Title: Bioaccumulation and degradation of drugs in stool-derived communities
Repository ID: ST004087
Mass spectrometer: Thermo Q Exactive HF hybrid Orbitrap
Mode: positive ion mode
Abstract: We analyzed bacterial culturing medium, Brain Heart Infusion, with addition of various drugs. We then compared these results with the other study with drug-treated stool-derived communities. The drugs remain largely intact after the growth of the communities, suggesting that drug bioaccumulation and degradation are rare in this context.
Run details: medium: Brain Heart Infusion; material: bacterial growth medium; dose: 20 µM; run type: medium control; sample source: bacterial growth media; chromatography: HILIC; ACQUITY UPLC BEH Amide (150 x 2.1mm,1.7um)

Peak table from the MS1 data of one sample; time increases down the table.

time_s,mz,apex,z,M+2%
20,285.8935,4.3e6,-,-
20,464.7228,3.0e6,1,27
20,142.9620,2.9e6,1,-
20,111.0919,2.7e6,-,-
20,140.9618,2.5e6,-,-
20,145.9792,2.1e6,-,-
20,131.9618,1.9e6,-,-
20,142.9591,1.8e6,-,-
20,366.7982,1.6e6,-,-
20,286.8916,1.5e6,-,-
20,130.0976,1.4e6,-,-
20,107.0705,1.3e6,-,-
20,110.5219,1.2e6,-,-
20,116.1071,1.2e6,-,-
20,291.8845,9.4e5,-,-
20,100.9324,9.3e5,-,-
20,462.7273,8.6e5,-,-
20,95.9738,8.3e5,-,-
20,147.9774,8.1e5,-,-
20,314.8497,7.9e5,-,-
20,368.7936,6.7e5,-,-
20,212.0741,6.5e5,-,-
20,141.9523,6.4e5,-,-
20,116.0820,6.1e5,-,-
20,114.9643,6.0e5,-,-
20,141.9272,4.9e5,-,-
20,127.0979,4.7e5,-,-
20,147.0121,4.6e5,-,-
20,96.9722,4.3e5,-,-
20,114.9565,4.1e5,-,-
20,112.9561,3.9e5,-,-
20,98.9695,3.7e5,-,-
20,149.0598,3.3e5,-,-
20,168.9194,3.1e5,-,-
21,326.9201,3.2e6,-,-
21,118.0653,3.1e6,1,-
21,143.9591,2.9e6,-,-
21,336.8027,2.9e6,-,-
21,313.1434,2.4e6,-,-
21,180.1594,1.9e6,-,-
21,111.9685,1.7e6,-,-
21,405.8242,1.7e6,-,-
21,364.7975,1.7e6,-,-
21,72.9376,1.6e6,-,-
21,223.9883,1.6e6,-,-
21,157.9739,1.4e6,-,-
21,128.9509,1.1e6,-,-
21,161.9698,1.1e6,-,-
21,182.9756,9.8e5,-,-
21,377.8294,9.5e5,-,-
21,116.9721,9.1e5,-,-
21,130.9665,6.9e5,-,-
21,177.9797,6.8e5,-,-
21,183.0292,5.7e5,-,-
21,98.9618,5.1e5,-,-
21,331.0021,4.9e5,-,-
21,163.9650,4.6e5,-,-
21,182.9990,4.5e5,-,-
21,334.8075,4.3e5,-,-
21,210.0583,4.3e5,-,-
21,309.8953,4.1e5,-,-
21,651.6791,3.9e5,-,-
21,392.7927,3.9e5,-,-
21,218.1539,3.8e5,-,-
21,160.9695,3.6e5,-,-
21,118.9430,3.5e5,-,-
21,71.9714,3.4e5,-,-
21,115.9795,3.2e5,-,-
21,382.8082,3.2e5,-,-
21,70.0656,3.2e5,-,-
21,354.7687,3.1e5,-,-
21,361.8193,3.1e5,-,-
21,102.1280,4.5e6,-,-
21,140.9958,2.4e6,-,-
21,182.9928,7.9e5,-,-
21,125.9723,4.7e5,-,-
21,107.5176,4.7e5,-,-
21,197.0009,4.0e5,-,-
21,160.9645,3.4e5,-,-
21,166.0975,1.8e6,-,-
21,536.1656,1.2e6,1,32
21,692.3455,1.1e6,-,-
21,142.9912,9.7e5,-,-
21,694.3426,6.0e5,-,-
21,185.9833,4.5e5,-,-
21,708.5108,4.3e5,-,-
22,169.9773,1.2e6,-,-
22,680.4804,1.1e6,1,-
22,433.8191,8.6e5,-,-
22,129.9587,8.5e5,-,-
22,400.8452,6.8e5,-,-
22,119.0857,6.4e5,-,-
22,207.1241,5.4e5,-,-
22,136.0216,5.1e5,-,-
22,419.3156,4.6e5,-,-
22,663.4534,4.2e5,1,-
22,143.9809,3.8e5,-,-
22,391.2841,3.6e5,-,-
22,195.1228,3.3e5,-,-
22,113.0169,3.2e5,-,-
